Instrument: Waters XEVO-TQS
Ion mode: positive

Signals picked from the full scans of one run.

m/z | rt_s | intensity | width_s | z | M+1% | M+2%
430.073 | 25 | 8.4e6 | 19 | - | - | -
331.555 | 28 | 9.0e6 | 51 | - | - | -
611.929 | 35 | 8.6e6 | 85 | - | - | -
139.497 | 38 | 9.7e6 | 60 | - | - | -
760.235 | 38 | 8.4e6 | 54 | - | - | -
335.332 | 38 | 7.8e6 | 35 | - | - | -
430.137 | 38 | 7.0e6 | 32 | - | - | -
541.966 | 44 | 9.2e6 | 63 | - | - | -
542.606 | 44 | 8.5e6 | 215 | - | - | -
571.475 | 44 | 7.9e6 | 54 | - | - | -
569.875 | 47 | 7.9e6 | 60 | - | - | -
571.091 | 60 | 7.1e6 | 44 | - | - | -
611.737 | 63 | 8.5e6 | 79 | - | - | -
363.050 | 63 | 8.1e6 | 133 | - | - | -
268.626 | 66 | 8.3e6 | 66 | - | - | -
536.205 | 66 | 7.4e6 | 35 | - | - | -
408.309 | 66 | 7.0e6 | 35 | - | - | -
335.140 | 70 | 7.9e6 | 51 | - | - | -
612.057 | 73 | 9.2e6 | 51 | - | - | -
363.242 | 76 | 8.7e6 | 250 | - | - | -
388.976 | 79 | 8.4e6 | 196 | - | - | -
686.755 | 82 | 8.2e6 | 35 | - | - | -
335.332 | 82 | 7.3e6 | 28 | - | - | -
759.211 | 85 | 9.0e6 | 127 | - | - | -
611.609 | 85 | 8.8e6 | 41 | - | - | -
686.627 | 85 | 7.5e6 | 44 | - | - | -
488.709 | 89 | 9.7e6 | 117 | - | - | -
687.075 | 89 | 8.5e6 | 32 | - | - | -
430.265 | 89 | 8.4e6 | 171 | - | - | -
408.117 | 89 | 7.7e6 | 41 | - | - | -
687.203 | 89 | 6.6e6 | 28 | - | - | -
267.794 | 92 | 1.0e7 | 212 | - | - | -
430.137 | 92 | 9.9e6 | 120 | - | - | -
430.393 | 92 | 9.4e6 | 133 | - | - | -
363.371 | 92 | 8.6e6 | 82 | - | - | -
430.009 | 92 | 8.0e6 | 22 | - | - | -
335.396 | 92 | 7.8e6 | 57 | - | - | -
363.307 | 92 | 7.7e6 | 51 | - | - | -
536.077 | 92 | 7.5e6 | 63 | - | - | -
335.268 | 92 | 7.2e6 | 44 | - | - | -
687.139 | 95 | 7.4e6 | 82 | - | - | -
389.425 | 98 | 9.3e6 | 114 | - | - | -
571.539 | 101 | 9.1e6 | 63 | - | - | -
430.457 | 101 | 8.7e6 | 168 | - | - | -
402.676 | 101 | 8.4e6 | 133 | - | - | -
571.283 | 104 | 7.8e6 | 41 | - | - | -
757.483 | 104 | 7.6e6 | 47 | - | - | -
513.673 | 108 | 8.1e6 | 22 | - | - | -
363.435 | 111 | 8.2e6 | 25 | - | - | -
759.723 | 111 | 7.5e6 | 35 | - | - | -
516.874 | 111 | 7.5e6 | 51 | - | - | -
363.179 | 114 | 8.0e6 | 38 | - | - | -
751.146 | 114 | 6.8e6 | 13 | - | - | -
430.201 | 117 | 8.4e6 | 60 | - | - | -
331.555 | 117 | 7.7e6 | 76 | - | - | -
686.819 | 117 | 7.4e6 | 19 | - | - | -
759.531 | 120 | 7.7e6 | 70 | - | - | -
760.043 | 120 | 7.5e6 | 60 | - | - | -
335.076 | 123 | 9.0e6 | 70 | - | - | -
541.966 | 123 | 7.1e6 | 32 | - | - | -
389.233 | 127 | 8.1e6 | 111 | - | - | -
685.603 | 127 | 7.8e6 | 44 | - | - | -
363.114 | 130 | 7.4e6 | 32 | - | - | -
665.824 | 133 | 7.0e6 | 22 | - | - | -
430.073 | 136 | 8.3e6 | 104 | - | - | -
335.204 | 142 | 6.8e6 | 32 | - | - | -
408.309 | 142 | 6.7e6 | 19 | - | - | -
759.467 | 146 | 6.8e6 | 28 | - | - | -
686.115 | 146 | 6.7e6 | 16 | - | - | -
609.881 | 149 | 8.4e6 | 28 | - | - | -
709.669 | 149 | 7.0e6 | 35 | - | - | -
759.979 | 155 | 6.8e6 | 60 | - | - | -
335.268 | 158 | 7.1e6 | 25 | - | - | -
759.531 | 174 | 7.2e6 | 32 | - | - | -
759.851 | 174 | 6.9e6 | 35 | - | - | -
446.141 | 174 | 6.9e6 | 54 | - | - | -
446.013 | 177 | 7.4e6 | 51 | - | - | -
578.580 | 177 | 7.2e6 | 25 | - | - | -
362.986 | 177 | 6.9e6 | 16 | - | - | -
445.949 | 180 | 7.3e6 | 19 | - | - | -
750.826 | 180 | 7.2e6 | 47 | - | - | -
754.026 | 180 | 6.6e6 | 16 | - | - | -
540.238 | 184 | 7.5e6 | 22 | - | - | -
759.787 | 184 | 6.8e6 | 22 | - | - | -
750.762 | 184 | 6.8e6 | 38 | - | - | -
798.319 | 187 | 7.1e6 | 79 | - | - | -
335.140 | 187 | 7.0e6 | 44 | - | - | -
584.405 | 196 | 6.7e6 | 22 | - | - | -
751.018 | 196 | 6.7e6 | 54 | - | - | -
388.912 | 203 | 6.8e6 | 35 | - | - | -
683.490 | 209 | 6.9e6 | 25 | - | - | -
268.562 | 215 | 8.2e6 | 32 | - | - | -
402.676 | 218 | 6.9e6 | 25 | - | - | -
710.630 | 218 | 6.8e6 | 32 | - | - | -
124.003 | 221 | 7.0e6 | 38 | - | - | -
570.899 | 221 | 6.9e6 | 22 | - | - | -
430.393 | 221 | 6.8e6 | 41 | - | - | -
124.131 | 225 | 7.7e6 | 41 | - | - | -
798.575 | 225 | 7.5e6 | 63 | - | - | -
303.644 | 228 | 1.1e7 | 41 | - | - | -
